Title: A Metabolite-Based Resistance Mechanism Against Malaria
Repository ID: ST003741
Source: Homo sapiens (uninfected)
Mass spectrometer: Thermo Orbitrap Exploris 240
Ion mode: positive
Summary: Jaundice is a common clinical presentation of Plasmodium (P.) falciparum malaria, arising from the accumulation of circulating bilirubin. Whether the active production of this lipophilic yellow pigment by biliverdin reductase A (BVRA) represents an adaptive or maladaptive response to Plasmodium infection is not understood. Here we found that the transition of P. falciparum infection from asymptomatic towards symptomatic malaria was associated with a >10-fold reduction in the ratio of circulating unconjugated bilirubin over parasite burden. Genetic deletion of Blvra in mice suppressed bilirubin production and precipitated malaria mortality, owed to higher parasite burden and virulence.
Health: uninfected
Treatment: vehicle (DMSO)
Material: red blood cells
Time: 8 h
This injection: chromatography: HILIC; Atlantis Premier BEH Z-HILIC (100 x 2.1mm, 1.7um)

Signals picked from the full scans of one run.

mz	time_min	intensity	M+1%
408.9916	11.83	5.9e4	-
447.9707	11.83	5.4e4	-
503.1796	11.85	9.7e4	-
757.3010	11.85	9.5e4	-
394.1117	11.85	7.1e4	-
303.0676	11.85	5.8e4	-
526.4305	11.85	5.6e4	-
730.5487	11.85	5.5e4	-
428.2861	11.86	1.9e5	23
232.9614	11.86	1.1e5	-
180.1316	11.86	8.9e4	-
199.6414	11.86	5.9e4	-
840.6121	11.86	5.6e4	-
697.1003	11.88	3.1e5	26
719.0822	11.88	1.3e5	30
178.0084	11.88	6.5e4	-
841.0546	11.88	6.4e4	-
896.5234	11.88	5.6e4	-
380.3366	11.88	5.5e4	-
432.0560	11.88	5.4e4	-
482.0911	11.89	2.7e5	16
890.5869	11.89	1.2e5	-
890.9409	11.89	1.2e5	-
797.3175	11.89	1.0e5	-
138.0580	11.89	9.9e4	-
350.0510	11.89	9.2e4	-
757.2510	11.89	7.1e4	-
88.0391	11.89	5.7e4	-
137.0455	11.91	4.7e5	-
194.1172	11.91	4.0e5	-
273.9879	11.91	1.4e5	-
387.0097	11.92	1.6e5	13
393.0177	11.92	1.2e5	-
799.2101	11.92	6.0e4	-
349.0428	11.92	5.5e4	-
194.1172	11.97	3.6e5	-
336.1397	11.97	1.6e5	14
249.1078	11.97	1.1e5	-
797.2635	11.97	9.7e4	-
335.0634	12.00	1.0e5	-
189.1594	12.02	3.4e5	-
425.1960	12.06	8.7e4	-
175.1438	12.08	2.5e5	-
504.1232	12.08	7.2e4	-
115.0878	12.09	1.1e5	-
110.0711	12.09	1.1e5	-
258.0016	12.09	1.0e5	-
261.0135	12.09	8.5e4	-
274.1030	12.09	6.5e4	-
161.0933	12.09	5.5e4	-
254.9934	12.11	2.5e5	9
178.0584	12.12	1.1e5	-
111.0551	12.12	6.7e4	-
130.0861	12.19	1.4e5	-
757.3006	12.19	9.8e4	-
840.4989	12.23	6.0e4	-
796.2625	12.25	5.4e4	-
73.7909	12.28	9.0e4	-
841.6677	12.28	8.0e4	-
799.1581	12.28	7.2e4	-
841.7223	12.28	7.2e4	-
843.6124	12.28	5.7e4	61
73.7911	12.31	1.4e5	-
494.8110	12.31	1.1e5	-
656.8819	12.31	7.1e4	-
764.0401	12.31	6.5e4	-
686.0975	12.32	2.4e5	24
797.3704	12.34	8.0e4	-
797.4222	12.34	6.1e4	-
757.0503	12.34	5.6e4	-
263.0523	12.35	8.7e4	-
759.4006	12.35	5.6e4	-
757.4011	12.40	6.8e4	-
100.1119	12.42	1.8e5	-
205.1544	12.42	7.0e4	-
721.3835	12.42	5.5e4	-
757.5520	12.42	5.4e4	-
843.6663	12.42	5.4e4	-
757.3510	12.43	7.8e4	-
300.0621	12.45	6.2e4	-
843.7786	12.45	5.5e4	-
721.3350	12.52	6.3e4	-
841.7236	12.56	8.4e4	-
161.1282	12.56	6.3e4	-
842.3325	12.56	6.2e4	-
274.1031	12.59	6.8e4	-
797.3173	12.62	1.3e5	-
190.9791	12.63	6.9e4	-
842.2771	12.63	6.1e4	-
889.7630	12.63	6.0e4	-
891.9396	12.63	6.0e4	-
74.0956	12.66	2.7e5	-
799.4220	12.66	5.5e4	-
303.8834	12.68	9.7e4	-
158.9611	12.68	5.5e4	-
796.2089	12.68	5.5e4	-
799.2104	12.76	8.4e4	-
843.5547	12.76	8.1e4	-
757.4520	12.76	7.0e4	-
841.0554	12.77	1.4e5	-
890.4701	12.77	1.3e5	-
889.7041	12.77	6.5e4	-
891.1773	12.77	5.7e4	-
188.1755	12.77	5.6e4	-
842.2216	12.79	7.0e4	-
796.8956	12.80	1.9e5	-
243.1574	12.80	1.3e5	29
891.2365	12.82	6.6e4	-
757.0510	12.83	5.7e4	-
167.0125	12.87	4.0e5	-
757.1514	12.87	1.1e5	-
759.4007	12.87	8.5e4	-
797.4228	12.87	8.4e4	-
799.3693	12.87	8.3e4	-
893.9363	12.87	5.8e4	-
798.5794	12.91	6.0e4	-
891.0591	12.93	1.7e5	-
840.4430	12.93	5.8e4	-
840.3323	12.93	5.6e4	-
796.7896	12.94	6.7e4	-
399.1439	12.96	2.7e5	16
314.0913	12.96	5.5e4	-
799.1576	12.97	8.7e4	-
893.1756	12.99	6.6e4	-
273.2534	12.99	5.6e4	-
218.9839	13.00	1.0e5	-
896.7629	13.00	6.5e4	-
838.8323	13.02	6.2e4	-
896.5873	13.04	1.4e5	-
852.1388	13.04	7.3e4	84
891.8794	13.04	6.4e4	-
70.0650	13.05	3.5e5	-
896.4103	13.05	1.3e5	-
393.3385	13.05	7.4e4	-
851.9713	13.05	6.3e4	129
893.2345	13.05	5.8e4	-
730.6916	13.05	5.7e4	-
197.1006	13.07	3.3e5	-
175.1145	13.07	2.3e5	-
175.1226	13.07	2.1e5	-
889.8808	13.07	1.2e5	-
896.4701	13.07	1.1e5	-
891.1778	13.07	1.1e5	-
837.8856	13.07	9.0e4	-
721.2877	13.07	9.0e4	45
797.9477	13.07	8.3e4	-
273.1383	13.07	7.2e4	-
896.2905	13.07	6.9e4	-
841.9456	13.07	6.6e4	-
567.1655	13.07	6.5e4	-
802.4728	13.07	6.2e4	-
349.2302	13.08	4.2e5	17
180.1354	13.08	2.2e5	-
757.4017	13.08	1.5e5	-
797.4750	13.08	1.4e5	-
757.1506	13.08	1.4e5	-
447.2071	13.08	1.2e5	-
799.4226	13.08	1.0e5	-
182.1359	13.08	8.6e4	-
723.3837	13.08	8.0e4	-
857.3688	13.08	8.0e4	-
842.3328	13.08	7.5e4	-
896.3512	13.08	7.3e4	-
893.3533	13.08	6.8e4	-
506.9957	13.08	6.0e4	-
130.0973	13.10	2.8e5	-
158.0922	13.10	2.0e5	-
112.0868	13.10	1.5e5	-
129.1133	13.10	1.5e5	-
843.7782	13.10	1.1e5	-
157.1082	13.10	1.1e5	-
847.0555	13.10	1.1e5	-
355.2504	13.10	1.0e5	-
799.4758	13.10	1.0e5	-
213.0746	13.10	9.4e4	-
843.8333	13.10	7.7e4	-
329.0152	13.10	7.0e4	-
889.7633	13.10	6.9e4	-
311.0514	13.10	6.9e4	-
802.3689	13.10	6.8e4	-
850.1686	13.10	6.4e4	-
779.5179	13.10	6.2e4	-
892.2952	13.10	6.2e4	-
524.9687	13.10	6.1e4	-
371.2122	13.10	5.8e4	-
604.9728	13.10	5.8e4	-
891.2361	13.10	5.6e4	-
842.1666	13.10	5.4e4	-
295.0774	13.11	3.0e5	-
799.3171	13.11	1.9e5	-
846.9425	13.11	1.1e5	-
342.6240	13.11	8.7e4	-
841.7232	13.11	8.4e4	-
846.5517	13.11	8.2e4	155
799.5276	13.11	7.6e4	-
721.4304	13.11	6.3e4	-
840.6650	13.11	6.1e4	-
799.3694	13.11	5.9e4	-
523.1654	13.11	5.9e4	-
794.8417	13.11	5.8e4	-
